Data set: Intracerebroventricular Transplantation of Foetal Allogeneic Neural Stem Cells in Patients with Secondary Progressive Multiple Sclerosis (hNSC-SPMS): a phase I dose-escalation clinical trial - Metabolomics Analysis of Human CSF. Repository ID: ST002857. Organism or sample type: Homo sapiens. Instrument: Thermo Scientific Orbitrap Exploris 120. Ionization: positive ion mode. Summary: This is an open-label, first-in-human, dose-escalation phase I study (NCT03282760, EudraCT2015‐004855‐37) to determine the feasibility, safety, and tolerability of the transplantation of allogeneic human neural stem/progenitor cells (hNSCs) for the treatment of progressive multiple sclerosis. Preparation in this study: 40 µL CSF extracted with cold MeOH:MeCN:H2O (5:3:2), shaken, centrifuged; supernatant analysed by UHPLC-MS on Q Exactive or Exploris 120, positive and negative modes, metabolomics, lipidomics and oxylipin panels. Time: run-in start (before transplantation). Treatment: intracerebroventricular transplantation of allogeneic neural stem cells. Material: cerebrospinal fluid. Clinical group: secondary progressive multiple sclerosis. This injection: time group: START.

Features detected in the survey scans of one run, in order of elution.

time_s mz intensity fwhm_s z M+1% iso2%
166 217.1046 8.1e4 14 - - -
166 723.1439 5.7e4 3 - - -
166 780.1912 5.6e4 1 - - -
166 297.2400 8.4e5 2 1 19 -
166 663.4660 1.1e5 3 1 33 -
166 658.5106 9.7e4 2 1 32 -
166 380.2773 6.0e4 2 - - -
166 875.1566 4.6e4 2 1 55 -
167 871.1809 2.2e5 2 1 78 79
167 515.3556 8.2e4 1 - - -
167 878.2847 5.7e4 2 - - -
167 873.1579 5.0e4 2 - - -
167 118.1228 4.4e4 2 - - -
167 614.4842 1.8e5 2 1 35 -
167 427.2456 1.7e5 1 - - -
167 880.2617 1.0e5 3 1 87 59
167 879.2842 6.7e4 2 1 47 -
167 457.3138 5.9e4 1 - - -
167 124.0871 4.3e5 1 - - -
167 83.0605 2.4e5 1 - - -
167 471.3295 1.5e5 1 - - -
167 447.1847 1.1e5 1 - - -
167 877.2678 4.9e4 1 - - -
167 397.3789 4.3e4 1 - - -
167 570.4578 2.4e5 1 1 26 -
167 862.1810 1.5e5 3 - - -
167 716.2297 8.0e4 2 1 64 39
167 228.2322 7.4e4 1 - - -
167 561.1115 6.5e4 1 - - -
167 876.2675 4.9e4 1 - - -
167 651.0805 4.7e4 1 - - -
168 540.1243 4.0e5 1 1 45 25
168 469.3137 3.4e5 1 1 26 -
168 523.0976 3.2e5 1 1 47 25
168 818.1930 2.0e5 4 1 77 41
168 576.4168 1.9e5 3 - - -
168 629.0985 1.8e5 1 1 44 -
168 565.0824 1.5e5 1 1 44 -
168 583.0930 8.7e4 1 - - -
168 799.1626 8.1e4 2 1 77 40
168 619.4396 2.9e5 3 1 43 9
168 613.0672 1.3e5 2 1 50 32
168 697.0759 1.0e5 1 - - -
168 383.2769 7.6e4 1 - - -
168 300.0552 4.3e4 2 - - -
168 488.8726 1.3e5 12 - - -
168 474.9400 1.2e5 2 - - -
168 810.5994 9.2e4 3 1 52 -
168 242.9254 9.1e4 2 - - -
168 786.6012 9.0e4 16 1 55 -
168 578.2657 7.1e4 1 - - -
168 503.1621 6.5e4 1 - - -
168 442.2903 5.6e4 2 - - -
168 811.6693 5.1e4 4 1 52 -
168 725.6172 4.9e4 1 - - -
168 82.9450 4.9e4 1 - - -
168 493.2024 4.5e4 2 - - -
168 486.1467 7.5e5 2 1 35 22
168 114.0735 6.2e5 2 - - -
168 216.9227 6.0e5 2 - - -
168 401.0755 5.3e5 2 1 23 19
168 429.0888 5.3e5 2 1 27 21
168 135.0029 5.1e5 2 - - -
168 391.0911 4.6e5 2 1 22 19
168 270.9777 4.5e5 2 - - -
168 415.0369 4.2e5 2 1 31 19
168 473.1151 3.6e5 1 1 35 17
168 467.1244 3.0e5 1 1 18 -
168 447.0998 2.2e5 2 1 29 26
168 218.9197 1.9e5 2 - - -
168 553.1004 1.8e5 2 - - -
168 73.0466 1.8e5 2 - - -
168 352.8976 1.7e5 4 - - -
168 80.9479 1.5e5 1 - - -
168 171.9430 1.4e5 1 - - -
168 925.1718 1.1e5 2 1 75 64
168 359.0286 1.1e5 2 1 35 -
168 382.0446 1.1e5 2 - - -
168 808.5833 1.0e5 5 - - -
168 535.1707 9.3e4 1 - - -
168 406.9526 8.7e4 2 - - -
168 141.9586 7.3e4 2 - - -
168 173.9412 7.0e4 1 - - -
168 414.1070 6.8e4 1 - - -
168 422.8821 6.5e4 9 - - -
168 354.8947 5.7e4 7 - - -
168 947.1551 5.7e4 2 1 61 -
168 256.9621 5.4e4 2 - - -
168 120.9873 5.2e4 2 - - -
168 132.9872 5.2e4 2 - - -
168 555.0972 5.2e4 2 - - -
168 284.9101 5.1e4 5 - - -
168 326.8768 5.1e4 2 - - -
168 338.9651 4.9e4 2 - - -
168 326.9666 4.9e4 1 - - -
168 490.8696 4.8e4 4 - - -
168 147.0642 4.7e4 1 - - -
168 162.9070 4.4e4 2 - - -
169 575.4133 6.1e5 2 - - -
169 817.1934 2.4e5 5 - - -
169 448.1176 7.2e4 2 - - -
169 373.0806 5.9e4 2 - - -
169 835.6669 4.5e4 5 1 69 -
169 577.4195 4.3e4 2 - - -
169 426.2181 4.0e5 22 - - -
169 880.1895 9.2e4 2 - - -
169 923.1946 8.2e4 2 - - -
169 833.6512 5.2e4 4 - - -
169 567.0616 5.0e4 1 - - -
169 482.4054 3.7e5 2 1 27 -
169 763.0840 1.6e5 1 1 71 47
169 711.1282 1.2e5 2 1 54 35
169 570.4581 8.6e4 2 - - -
169 380.2773 8.4e4 1 - - -
170 438.3791 3.5e5 3 - - -
170 526.4316 3.1e5 1 1 32 -
170 635.1301 1.7e5 3 - - -
170 505.0871 1.2e5 2 1 46 28
170 695.0965 5.9e4 2 1 55 -
170 863.1794 5.7e4 2 - - -
170 917.1529 5.3e4 2 - - -
170 861.1809 3.8e5 2 - - -
170 713.1073 1.3e5 1 1 55 30
170 451.3396 7.0e4 1 - - -
170 140.0683 3.4e5 3 - - -
170 239.2369 1.9e5 2 - - -
170 234.1319 1.3e5 2 2 34 -
170 624.8477 6.9e4 7 - - -
170 358.2439 6.6e4 1 - - -
170 188.0004 4.5e4 1 - - -
170 785.1467 2.7e5 2 1 70 51
170 353.2663 1.5e5 2 1 29 -
170 437.1935 9.7e4 2 - - -
170 278.2115 9.3e4 1 - - -
170 841.0611 6.8e4 1 1 68 -
171 425.2875 5.9e5 1 1 21 -
171 338.3418 3.8e5 3 1 27 -
171 636.1304 9.7e4 3 - - -
171 788.1451 6.5e4 2 1 53 -
171 728.1233 6.1e4 2 - - -
171 769.1171 5.7e4 3 1 67 -
171 907.0792 4.9e4 2 1 86 -
171 412.2955 4.3e4 1 - - -
171 124.0870 8.7e5 1 - - -
171 871.1813 2.7e5 4 - - -
171 350.3265 1.2e5 2 - - -
171 125.0710 9.1e4 2 - - -
171 82.0526 6.2e4 2 - - -
171 116.1435 4.5e4 14 - - -
171 80.0495 4.2e5 2 - - -
171 721.1853 4.1e5 3 1 57 40
171 716.2295 3.5e5 2 1 60 26
171 878.2851 3.0e5 1 - - -
171 879.2846 2.7e5 1 1 78 61
171 873.1800 2.2e5 3 1 53 -
171 876.2679 1.9e5 2 1 88 -
171 862.2041 1.4e5 2 - - -
171 439.3825 1.3e5 1 - - -
171 311.2557 8.6e4 1 - - -
171 820.2124 6.8e4 1 - - -
171 141.1023 6.4e4 2 - - -
171 394.3528 4.0e5 3 1 23 -
171 593.1586 2.0e5 6 - - -
171 881.1863 1.3e5 1 - - -
171 923.1943 1.3e5 1 1 69 -
171 105.9537 1.0e5 1 - - -
171 651.1251 8.9e4 1 - - -
171 768.1180 7.9e4 2 - - -
172 389.1120 1.9e5 4 - - -
173 298.0819 4.2e5 2 - - -
173 322.0778 8.2e5 1 - - -
173 541.1428 7.5e5 2 - - -
173 617.0910 6.7e5 1 - - -
173 308.0257 5.6e5 2 - - -
173 315.0930 5.1e5 2 - - -
173 543.1008 4.6e5 2 - - -
173 299.0793 4.1e5 2 - - -
173 608.8771 3.5e5 15 - - -
173 429.0887 3.1e5 2 - - -
173 546.1039 2.9e5 2 - - -
173 568.1916 2.9e5 2 - - -
173 174.0402 2.8e5 2 - - -
173 225.0428 2.8e5 2 - - -
173 266.9996 2.7e5 1 - - -
173 472.9021 2.7e5 25 - - -
173 191.0709 2.2e5 2 - - -
173 241.0744 2.0e5 2 - - -
173 282.0511 2.0e5 2 - - -
173 301.0582 1.8e5 3 - - -
173 357.0666 8.2e5 2 - - -
173 73.0465 4.2e5 2 - - -
173 264.0902 2.2e5 2 - - -
173 877.1890 6.8e5 4 - - -
173 878.1893 6.6e5 4 1 86 42
173 67.0415 1.2e5 3 - - -
174 817.2132 8.7e5 3 1 44 -
174 709.1489 4.8e5 1 - - -
174 540.1248 3.6e5 1 - - -
174 872.1816 2.7e5 5 1 89 -
174 523.0972 2.1e5 1 - - -
